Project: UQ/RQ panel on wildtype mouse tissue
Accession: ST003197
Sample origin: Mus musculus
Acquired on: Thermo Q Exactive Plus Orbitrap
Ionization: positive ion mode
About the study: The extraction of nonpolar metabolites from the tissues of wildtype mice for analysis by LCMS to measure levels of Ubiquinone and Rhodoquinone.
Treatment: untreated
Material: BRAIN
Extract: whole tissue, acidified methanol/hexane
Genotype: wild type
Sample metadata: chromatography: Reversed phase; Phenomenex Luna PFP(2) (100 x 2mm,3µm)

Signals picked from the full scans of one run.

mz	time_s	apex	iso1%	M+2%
830.521	10	1.3e5	60	-
830.521	11	1.4e5	-	-
830.524	16	1.3e5	-	-
813.682	28	2.4e5	-	-
768.264	28	1.2e5	-	-
768.555	28	1.8e7	48	-
806.569	28	3.6e6	54	-
745.558	28	1.1e6	-	-
786.596	28	4.8e5	42	-
735.569	28	1.5e5	26	-
878.575	28	1.3e5	-	-
776.559	28	1.2e7	51	16
731.602	28	8.3e6	42	10
758.572	28	2.7e6	41	20
808.583	28	2.4e6	49	19
832.585	28	9.9e5	51	-
784.581	28	7.6e5	27	-
788.624	28	7.2e5	48	-
820.591	28	2.9e5	55	-
814.679	28	1.6e5	-	-
928.773	28	1.5e5	59	-
707.540	28	1.2e5	-	-
771.564	29	4.8e5	-	-
834.607	29	3.2e5	38	-
762.611	29	2.9e5	38	-
813.692	29	2.9e5	-	-
830.572	29	1.4e5	-	-
744.554	29	2.4e6	-	-
815.698	29	6.1e5	49	16
893.569	29	4.3e5	56	22
917.571	29	2.6e5	58	25
635.539	29	2.3e5	53	-
855.576	29	1.9e5	41	-
626.082	29	1.8e5	17	33
761.580	29	1.7e5	-	-
901.575	29	1.7e5	59	20
633.156	29	1.3e5	-	-
813.689	30	1.5e5	-	-
789.642	30	1.3e5	-	-
830.554	31	1.2e5	-	-
887.565	31	2.4e5	-	-
834.589	32	1.3e5	-	-
788.637	32	2.6e5	-	-
914.624	32	2.4e5	52	18
828.552	33	1.3e5	-	-
788.526	36	1.8e5	-	-
788.531	37	1.6e5	-	-
832.590	38	2.8e5	52	-
806.572	38	1.1e6	51	-
810.603	38	1.6e5	-	-
808.586	39	7.7e5	46	-
783.574	39	4.8e5	-	-
795.567	39	3.5e5	-	-
904.593	39	2.6e5	60	-
720.546	39	2.4e5	-	-
788.619	39	1.9e5	48	-
782.572	39	1.0e6	-	-
784.585	39	2.7e5	-	-
726.543	39	2.2e5	-	-
899.624	41	2.7e5	54	-
923.628	41	1.7e5	54	14
907.635	41	2.1e5	55	-
829.556	42	1.4e5	-	-
804.556	42	2.6e5	47	-
790.532	42	1.8e6	49	-
798.539	42	1.5e6	48	22
812.516	42	5.5e5	48	-
766.537	42	3.7e5	57	-
774.539	42	3.7e5	48	-
740.520	42	2.6e5	50	-
880.499	42	1.7e5	64	-
802.572	42	1.2e5	45	-
910.554	43	1.3e5	-	-
820.524	43	5.7e5	50	-
909.539	43	2.6e5	-	-
858.522	43	1.9e5	64	-
905.598	43	1.4e5	-	-
784.569	43	1.6e5	-	-
896.472	44	1.5e5	-	-
783.567	44	2.0e5	-	-
920.463	44	1.5e5	56	-
828.483	44	4.7e5	51	-
926.531	44	1.6e5	50	-
816.525	44	5.1e5	-	-
936.440	45	1.4e5	-	-
875.497	45	1.2e5	65	-
912.445	45	1.9e5	-	-
783.557	45	1.8e5	-	-
869.467	45	1.9e5	-	-
830.507	45	1.2e6	48	30
814.520	45	1.9e6	50	-
806.501	45	1.9e6	49	17
852.476	45	7.2e5	53	30
925.519	45	3.0e5	-	-
874.493	45	2.2e5	-	-
784.539	45	1.5e5	-	-
844.472	45	6.5e5	49	-
817.527	45	1.7e5	83	-
834.517	45	1.4e5	43	-
868.464	46	3.7e5	-	-
783.568	46	1.9e5	-	-
826.584	47	1.2e5	48	-
844.522	47	5.6e5	-	-
796.527	47	4.8e5	42	-
822.533	47	1.8e5	-	-
771.566	47	3.7e5	-	-
846.547	47	3.6e5	46	25
833.595	50	1.4e5	-	-
745.558	51	1.1e6	-	-
832.592	51	2.6e5	-	-
810.606	51	1.6e5	-	-
733.606	52	4.3e5	-	-
751.518	53	4.4e5	-	-
773.476	53	1.3e5	-	-
788.618	56	1.9e5	-	-
603.532	56	2.3e5	-	-
664.461	57	1.6e5	37	11
635.540	57	2.0e5	-	-
776.559	57	1.0e7	50	-
731.598	57	3.8e6	-	-
744.554	57	2.4e6	-	-
758.575	57	1.2e6	-	-
620.437	58	1.4e5	33	-
732.605	58	1.6e6	-	-
834.535	58	1.2e5	-	-
778.571	89	3.0e6	-	-
835.598	93	1.2e5	-	-
657.204	96	1.5e5	-	-
616.177	96	9.6e5	41	-
788.538	97	1.8e5	-	-
788.516	99	1.9e5	-	-
846.544	99	1.5e5	-	-
844.534	99	2.4e5	64	-
820.533	99	1.7e5	-	-
860.520	99	1.5e5	57	46
834.593	104	2.9e5	-	-
779.576	113	1.2e6	-	-
703.547	116	1.1e6	-	-
702.544	118	2.6e6	-	-
752.559	126	5.2e6	-	-
754.569	126	1.0e6	-	-
788.619	128	2.2e5	47	-
774.540	128	3.7e5	-	-
830.576	128	1.3e5	46	-
759.572	128	5.2e5	-	-
828.555	128	1.5e5	52	-
753.563	128	2.7e6	-	-
780.583	128	7.7e5	38	-
775.545	128	1.9e5	-	-
724.528	128	1.7e5	-	-
611.540	128	1.2e5	-	-
814.535	131	1.7e5	-	-
814.536	146	1.6e5	-	-
704.554	147	4.3e5	-	-
728.560	154	5.1e6	47	-
814.540	154	1.4e5	-	-
814.530	155	1.6e5	-	-
750.541	157	3.5e5	-	-
814.540	161	1.4e5	-	-
814.535	162	1.4e5	-	-
814.541	165	1.4e5	-	-
705.560	169	1.5e5	-	-
812.544	225	3.0e5	-	-
859.525	225	1.6e5	-	-
788.541	226	2.8e5	52	-
858.517	228	2.5e5	-	-
652.537	229	2.0e5	-	-
813.681	229	1.6e5	-	-
840.558	231	1.4e5	49	-
828.551	234	1.1e6	50	23
856.582	234	8.0e5	54	-
804.554	234	7.9e5	47	-
854.566	234	2.6e5	57	-
833.588	235	1.7e6	-	-
860.622	236	4.7e5	-	-
760.586	237	2.7e7	-	-
806.569	237	1.2e7	51	22
782.569	237	1.0e7	50	19
834.600	237	8.7e6	51	-
734.570	237	7.5e6	44	11
810.600	237	6.4e6	-	-
832.584	237	3.1e6	-	-
788.629	237	7.5e5	45	-
815.701	237	4.1e5	50	14
755.575	237	3.9e5	-	-
818.574	237	1.2e5	-	-
836.533	237	8.2e6	54	16
813.675	237	2.8e5	-	-
772.586	237	2.4e5	37	-
760.875	237	1.7e5	-	-
695.501	237	1.7e5	46	-
764.514	237	1.4e5	32	-
763.491	238	1.8e5	-	-
760.810	238	1.4e5	-	-
761.589	239	1.3e7	26	-
811.603	239	3.3e6	-	-
786.600	239	1.5e6	47	-
706.539	239	5.0e5	43	-
861.622	239	2.7e5	-	-
655.566	239	1.8e5	45	-
814.699	239	1.8e5	-	-
760.296	239	1.6e5	-	-
796.585	239	3.2e6	-	-
809.585	239	9.4e5	-	-
812.502	241	2.2e6	-	-
797.589	241	1.6e6	30	6
813.526	241	1.2e6	30	7
738.506	241	8.4e5	49	15
733.556	241	5.2e5	-	-
804.572	241	2.8e5	-	-
716.559	241	1.8e5	46	-
928.774	241	1.7e5	64	-
820.602	241	1.5e5	-	-
774.609	242	2.6e5	-	-
746.573	243	9.5e5	48	-
744.598	244	2.3e6	45	-
726.589	244	1.3e6	48	-
812.623	244	3.4e5	-	-
789.508	245	4.0e5	-	-
628.196	245	1.7e6	59	43
790.524	245	1.8e5	-	-
634.454	245	1.4e5	56	-
750.527	245	1.4e5	-	-
620.437	245	1.3e5	-	-
678.479	245	1.3e5	46	-
770.614	247	5.3e5	49	-
664.457	247	1.8e5	33	-
728.606	249	3.2e6	48	-
710.597	249	1.1e6	47	-
750.589	249	1.0e6	50	-
766.564	249	3.6e5	46	-
672.518	249	2.5e5	43	-
698.521	250	1.2e5	39	-
722.506	250	1.2e5	-	-
628.499	250	1.5e5	36	-
642.513	250	1.3e5	-	-
708.495	250	1.2e5	49	-
802.619	252	1.4e5	53	-
632.487	253	2.2e5	76	-
856.519	253	1.4e5	68	-
677.501	253	1.2e5	72	-
632.396	254	2.4e5	-	-
615.370	254	1.7e5	-	-
680.478	254	1.3e5	51	-
702.216	255	1.5e6	67	52
798.649	255	1.2e6	51	-
780.638	255	8.3e5	54	-
794.613	255	5.8e5	51	-
772.633	255	5.6e5	49	-
836.607	255	4.7e5	51	-
754.624	255	4.1e5	46	-
690.527	255	2.8e5	-	-
934.566	255	1.8e5	60	-
821.631	255	5.6e5	-	-
720.552	255	2.6e5	-	-
662.008	255	1.9e5	-	-
725.513	255	1.8e5	-	-
618.585	255	1.3e5	-	-
668.505	256	1.4e5	44	-
603.450	256	1.3e5	-	-
824.662	256	6.1e5	53	-
846.643	256	5.0e5	55	-
746.579	256	4.0e5	-	-
751.532	256	2.9e5	-	-
806.645	257	3.4e5	-	-
661.507	257	2.6e5	42	-
862.616	257	1.7e5	59	-
820.627	258	1.1e6	-	-
656.510	258	5.3e5	40	17
682.525	258	4.1e5	48	-
691.029	258	2.0e5	63	-
684.541	258	1.4e5	-	-
962.632	258	2.8e5	66	-
838.628	258	1.8e5	45	-
782.661	259	1.5e6	51	-
804.635	259	1.4e6	50	-
764.645	259	5.7e5	47	-
756.639	259	2.5e5	-	-
602.590	259	1.4e5	26	-
738.639	259	1.3e5	-	-
749.071	260	1.9e5	25	-
786.645	260	1.2e5	-	-
830.650	261	9.5e5	54	-
790.660	261	4.5e5	51	-
846.627	261	3.6e5	56	-
719.548	261	2.5e5	83	-
776.234	261	1.2e6	71	59
679.451	261	4.2e5	-	-
832.670	261	3.0e5	41	-
777.587	261	2.3e5	80	-
696.473	261	1.9e5	-	-
807.112	261	1.4e5	26	-
834.637	262	4.7e5	74	-
812.665	262	4.2e5	55	-
794.648	262	3.1e5	-	-
774.611	263	1.0e6	49	-
779.561	263	9.9e5	-	-
753.547	263	4.1e5	50	-
749.590	263	2.3e5	-	-
850.662	263	4.2e5	-	-
867.638	264	1.3e5	-	-
840.622	265	1.5e5	-	-
821.636	267	1.3e5	-	-
850.265	268	1.5e5	-	-
855.740	269	4.1e6	56	19
883.774	269	1.3e6	58	20
810.364	269	5.6e5	52	-
897.747	269	4.9e5	-	-
871.742	269	3.9e5	-	-
663.451	269	2.4e5	-	-
810.277	269	2.1e5	-	-
888.629	269	1.9e5	-	-
672.537	269	1.8e5	-	-
950.746	269	1.5e5	-	-
810.683	269	7.7e7	53	16
792.672	269	3.0e7	52	15
630.618	269	9.2e6	47	12
648.629	269	4.1e6	47	-
765.587	269	1.4e6	-	-
612.607	269	1.3e6	46	22
810.997	269	5.6e5	51	-
811.089	269	2.1e5	-	-
641.366	269	1.7e5	-	-
784.672	270	5.8e6	50	-
766.663	270	2.0e6	55	19
604.606	270	6.8e5	-	-
810.933	270	4.9e5	-	-
622.612	270	3.5e5	-	-
739.577	270	3.2e5	-	-
628.608	270	1.7e5	-	-
902.745	270	1.3e5	-	-
832.663	270	6.8e7	54	18
848.645	270	2.0e7	54	25
806.666	270	5.6e6	-	-
864.632	270	1.8e6	56	-
852.636	270	1.8e6	51	-
646.615	270	9.6e5	45	-
783.663	270	8.7e5	-	-
818.647	270	7.7e5	58	-
728.560	270	7.6e5	49	-
839.629	270	6.6e5	-	-
830.660	270	5.2e5	55	-
832.334	270	4.9e5	38	-
756.593	270	4.7e5	57	-
832.992	270	4.4e5	53	-
679.470	270	3.5e5	-	-
832.924	270	3.3e5	55	-
664.623	270	2.8e5	-	-
702.545	270	2.7e5	-	-
893.723	270	2.5e5	55	-
736.563	270	2.3e5	-	-
919.734	270	2.2e5	-	-
928.788	270	2.0e5	-	-
904.579	270	2.0e5	-	-
832.239	270	1.8e5	-	-
903.565	270	1.6e5	-	-
920.713	270	1.5e5	-	-
860.617	270	1.2e5	-	-
836.660	271	8.0e6	48	-
822.641	271	6.8e6	47	-
807.589	271	6.2e6	-	-
781.579	271	4.6e6	-	-
796.675	271	3.7e6	48	-
634.616	271	7.9e5	54	-
730.574	271	6.8e5	47	-
658.538	271	6.1e5	53	-
752.557	271	5.2e5	67	-
746.574	271	4.7e5	52	-
832.400	271	3.3e5	-	-
895.718	271	3.2e5	-	-
606.540	271	2.9e5	-	-
616.603	271	2.8e5	41	-
869.710	271	2.5e5	-	-
921.741	271	2.2e5	-	-
858.683	271	2.0e5	-	-
684.551	271	1.9e5	-	-
769.552	271	1.4e5	-	-
685.563	271	1.2e5	-	-
642.521	271	1.2e5	-	-
802.650	272	2.6e6	51	28
776.634	272	1.6e6	49	-
779.600	272	3.8e5	-	-
754.569	272	3.7e5	-	-
616.598	272	2.6e5	44	-
640.624	272	2.0e5	53	-
817.675	272	1.6e5	-	-
602.589	272	1.5e5	-	-
925.712	272	1.3e5	-	-
941.707	272	1.3e5	72	-
929.770	272	1.2e5	-	-
760.586	272	7.7e6	49	15
826.678	272	4.8e6	53	-
814.680	272	4.4e6	49	15
800.663	272	3.6e6	54	-
813.695	272	3.6e6	-	-
734.569	272	1.9e6	45	-
851.667	272	1.7e6	-	-
782.661	272	1.6e6	-	-
650.643	272	1.2e6	35	-
783.569	272	1.1e6	-	-
